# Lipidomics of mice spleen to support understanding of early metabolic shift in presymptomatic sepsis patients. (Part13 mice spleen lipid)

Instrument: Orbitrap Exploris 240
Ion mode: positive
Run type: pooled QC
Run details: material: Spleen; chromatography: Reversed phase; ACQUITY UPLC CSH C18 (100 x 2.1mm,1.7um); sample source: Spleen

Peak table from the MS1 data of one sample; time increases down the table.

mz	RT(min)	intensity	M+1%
531.274	1.44	7.5e6	39
548.301	1.44	4.6e6	-
241.074	1.44	3.8e6	-
256.300	1.44	3.8e6	-
468.389	1.44	3.5e6	-
229.001	1.44	3.4e6	-
228.022	1.44	2.7e6	-
227.452	1.44	2.4e6	-
267.000	1.44	2.1e6	-
229.019	1.44	1.8e6	-
547.084	1.44	1.3e6	-
284.030	1.44	9.8e5	-
494.173	1.45	4.3e6	42
209.012	1.45	2.9e6	-
523.205	1.46	5.2e6	-
488.111	1.47	2.0e6	-
424.363	1.48	3.2e6	26
526.431	1.48	6.4e5	-
487.353	1.49	1.0e6	-
636.423	1.49	5.2e5	-
480.309	1.50	1.8e6	24
452.374	1.50	1.7e6	23
846.451	1.50	7.0e5	51
363.311	1.52	2.5e6	20
380.337	1.52	1.9e6	27
464.358	1.52	9.0e5	-
436.400	1.52	6.1e5	-
368.352	1.52	5.4e5	-
389.112	1.52	4.9e5	-
505.087	1.53	5.9e6	41
431.068	1.53	1.9e6	42
561.053	1.53	1.2e6	44
548.371	1.53	1.1e6	33
582.171	1.53	7.0e5	-
568.155	1.54	3.2e6	53
545.079	1.54	1.2e6	41
319.284	1.56	2.1e6	24
224.128	1.56	1.0e6	17
412.379	1.56	8.2e5	33
336.311	1.56	6.2e5	-
